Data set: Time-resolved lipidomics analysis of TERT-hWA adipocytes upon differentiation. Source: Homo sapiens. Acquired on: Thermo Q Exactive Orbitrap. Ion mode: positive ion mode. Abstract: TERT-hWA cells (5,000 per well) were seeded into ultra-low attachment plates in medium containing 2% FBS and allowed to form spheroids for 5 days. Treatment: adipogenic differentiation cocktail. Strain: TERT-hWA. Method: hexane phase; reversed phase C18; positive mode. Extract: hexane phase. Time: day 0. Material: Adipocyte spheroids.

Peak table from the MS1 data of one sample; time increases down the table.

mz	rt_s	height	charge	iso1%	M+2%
732.6182	1019	1.5e5	1	45	-
394.3017	1019	8.7e4	-	-	-
297.1314	1019	5.9e4	-	-	-
803.5446	1019	3.8e4	-	-	-
954.7568	1025	4.9e4	-	-	-
277.1779	1025	4.2e4	-	-	-
721.5783	1027	9.1e4	-	-	-
283.1904	1027	4.6e4	-	-	-
304.2124	1027	4.3e4	-	-	-
536.8788	1027	3.9e4	-	-	-
699.5963	1030	7.6e4	-	-	-
672.7783	1030	4.8e4	-	-	-
320.2436	1030	4.8e4	-	-	-
997.7505	1033	1.5e5	-	-	-
983.7330	1033	1.4e5	-	-	-
996.7486	1033	1.3e5	-	-	-
1042.7505	1033	1.3e5	1	77	-
968.7151	1033	1.2e5	1	93	-
909.6399	1033	8.7e4	-	-	-
946.5857	1033	6.6e4	-	-	-
674.7746	1033	4.2e4	-	-	-
750.6398	1035	1.2e5	1	49	-
1032.7738	1035	5.2e4	-	-	-
368.4253	1035	4.4e4	-	-	-
379.2529	1035	3.9e4	-	-	-
295.9427	1038	4.7e4	-	-	-
279.1802	1038	4.6e4	-	-	-
385.2927	1038	3.7e4	-	-	-
735.6295	1041	1.7e5	1	58	-
924.6516	1041	1.1e5	1	64	-
391.1077	1041	8.6e4	-	-	-
929.6070	1043	1.4e5	1	94	-
757.6109	1043	6.9e4	-	-	-
945.5809	1043	6.1e4	-	-	-
392.2286	1043	4.5e4	-	-	-
348.2020	1043	4.0e4	-	-	-
316.1755	1046	4.9e4	-	-	-
489.8767	1046	4.2e4	-	-	-
413.2561	1049	5.4e4	-	-	-
504.8610	1049	5.3e4	-	-	-
305.2520	1049	4.6e4	-	-	-
304.2124	1049	4.5e4	-	-	-
571.4364	1051	6.1e4	-	-	-
368.2921	1051	4.2e4	-	-	-
1003.6591	1054	1.9e5	1	82	-
987.6845	1054	1.1e5	1	59	-
311.2203	1057	3.8e4	-	-	-
337.2351	1059	7.6e4	-	-	-
409.2723	1059	5.0e4	-	-	-
316.2122	1059	4.5e4	-	-	-
319.2846	1059	4.4e4	-	-	-
277.1778	1059	4.1e4	-	-	-
538.1642	1059	4.1e4	-	-	-
321.2056	1059	3.9e4	-	-	-
880.7182	1062	9.0e4	-	-	-
845.8007	1062	4.8e4	-	-	-
672.5261	1062	4.0e4	-	-	-
421.8890	1065	5.3e4	-	-	-
310.2231	1067	5.2e4	-	-	-
379.2530	1067	4.0e4	-	-	-
582.8630	1067	3.9e4	-	-	-
1072.7404	1070	5.4e4	1	77	-
252.2174	1070	5.0e4	-	-	-
604.7908	1073	4.9e4	-	-	-
375.2144	1073	4.3e4	-	-	-
855.8292	1073	4.0e4	-	-	-
352.2337	1075	4.9e4	-	-	-
888.7669	1075	4.7e4	-	-	-
536.8786	1075	4.7e4	-	-	-
431.2381	1078	4.8e4	-	-	-
346.0322	1078	4.7e4	-	-	-
326.2544	1078	4.3e4	-	-	-
495.8346	1081	4.8e4	-	-	-
631.8098	1081	3.9e4	-	-	-
283.9732	1081	3.7e4	-	-	-
289.1777	1083	3.9e4	-	-	-
740.7659	1083	3.5e4	-	-	-
987.6843	1086	6.9e4	-	-	-
279.1803	1086	4.4e4	-	-	-
399.2502	1089	5.2e4	-	-	-
316.1756	1089	5.0e4	-	-	-
427.2463	1091	5.0e4	-	-	-
553.1987	1094	5.8e4	-	-	-
355.2817	1094	5.5e4	-	-	-
300.1810	1094	5.2e4	-	-	-
318.2280	1094	4.3e4	-	-	-
350.2181	1094	3.8e4	-	-	-
353.1575	1097	4.8e4	-	-	-
271.2272	1099	5.1e4	-	-	-
383.1689	1099	4.9e4	-	-	-
368.2926	1099	4.6e4	-	-	-
327.3819	1102	5.3e4	-	-	-
455.3141	1102	5.1e4	-	-	-
693.8366	1102	4.8e4	-	-	-
464.2940	1102	3.6e4	-	-	-
988.6894	1105	6.5e4	-	-	-
283.1756	1105	4.9e4	-	-	-
322.2229	1105	4.4e4	-	-	-
582.8634	1105	3.7e4	-	-	-
845.8007	1107	4.4e4	-	-	-
285.1692	1107	4.2e4	-	-	-
344.1860	1107	4.0e4	-	-	-
469.3298	1110	9.1e4	-	-	-
335.1749	1110	6.4e4	-	-	-
309.2838	1110	5.1e4	-	-	-
295.1900	1110	3.8e4	-	-	-
625.8504	1113	5.0e4	-	-	-
1032.7741	1113	4.9e4	-	-	-
310.2008	1113	4.6e4	-	-	-
328.2486	1113	4.5e4	-	-	-
538.1650	1113	4.3e4	-	-	-
672.7786	1113	4.2e4	-	-	-
834.2413	1113	4.0e4	-	-	-
1010.7617	1115	6.1e4	-	-	-
272.2225	1115	5.3e4	-	-	-
285.2428	1115	5.2e4	-	-	-
276.2174	1115	5.2e4	-	-	-
265.1051	1115	5.2e4	-	-	-
1003.6596	1115	5.0e4	-	-	-
319.2847	1115	4.1e4	-	-	-
268.1993	1115	3.7e4	-	-	-
438.3492	1118	5.6e4	-	-	-
341.1945	1118	4.5e4	-	-	-
556.9442	1118	3.9e4	-	-	-
385.1541	1123	6.9e4	-	-	-
745.6327	1123	6.3e4	-	-	-
279.1803	1123	4.3e4	-	-	-
379.2531	1123	4.2e4	-	-	-
288.2255	1126	4.6e4	-	-	-
289.1415	1126	4.2e4	-	-	-
351.1783	1126	3.9e4	-	-	-
441.2109	1129	4.2e4	-	-	-
702.5372	1131	4.9e4	-	-	-
279.1209	1131	4.8e4	-	-	-
311.2206	1131	4.3e4	-	-	-
353.1941	1131	4.0e4	-	-	-
330.2643	1131	3.6e4	-	-	-
446.8884	1134	9.2e4	-	-	-
293.2101	1134	5.7e4	-	-	-
987.6850	1137	1.8e5	1	75	-
1003.6593	1137	1.2e5	1	68	-
886.7690	1137	8.0e4	-	-	-
1010.7609	1137	7.8e4	-	-	-
385.2355	1139	7.6e4	-	-	-
442.3020	1139	7.4e4	-	-	-
563.3710	1139	4.1e4	-	-	-
271.0331	1142	7.3e4	-	-	-
990.7549	1142	6.1e4	-	-	-
613.1841	1142	5.1e4	-	-	-
295.9428	1142	4.6e4	-	-	-
285.1695	1142	4.1e4	-	-	-
368.4256	1142	4.0e4	-	-	-
322.2228	1145	4.4e4	-	-	-
359.2408	1147	1.6e5	-	-	-
750.7945	1147	1.2e5	-	-	-
480.1586	1147	5.5e4	-	-	-
375.2145	1147	4.9e4	-	-	-
959.7466	1150	1.9e5	1	56	-
975.7210	1150	1.4e5	1	60	-
544.8921	1150	4.1e4	-	-	-
253.1050	1150	4.1e4	-	-	-
828.8107	1153	1.7e5	-	-	-
1156.8345	1153	9.2e4	1	89	-
298.2459	1153	5.1e4	-	-	-
304.2124	1153	5.1e4	-	-	-
381.3413	1153	4.9e4	-	-	-
320.2436	1153	4.8e4	-	-	-
271.2272	1153	3.8e4	-	-	-
456.2305	1155	5.4e4	-	-	-
833.2429	1155	5.2e4	-	-	-
1149.7331	1158	1.5e5	1	74	48
1133.7590	1158	1.4e5	1	83	-
429.3195	1158	5.2e4	-	-	-
326.2544	1158	4.4e4	-	-	-
274.1885	1158	4.3e4	-	-	-
787.8422	1161	6.9e4	-	-	-
701.4093	1161	4.5e4	-	-	-
316.2122	1161	4.5e4	-	-	-
289.1777	1161	3.8e4	-	-	-
955.7578	1163	6.5e4	1	90	-
309.2842	1163	4.1e4	-	-	-
289.1415	1166	4.4e4	-	-	-
346.0321	1166	4.0e4	-	-	-
1032.7742	1169	5.8e4	-	-	-
922.7879	1171	6.9e4	-	-	-
317.1361	1171	6.1e4	-	-	-
364.2337	1171	5.8e4	-	-	-
927.7416	1171	5.4e4	-	-	-
635.8802	1171	5.2e4	-	-	-
316.1754	1171	5.0e4	-	-	-
489.8768	1171	4.7e4	-	-	-
381.3412	1171	4.6e4	-	-	-
332.2798	1174	9.1e4	-	-	-
305.2456	1174	6.5e4	-	-	-
492.4421	1174	4.9e4	-	-	-
777.8135	1177	7.3e4	-	-	-
276.2173	1177	5.6e4	-	-	-
432.9188	1177	4.6e4	-	-	-
705.5836	1179	2.0e5	1	53	-
513.3719	1179	6.2e4	-	-	-
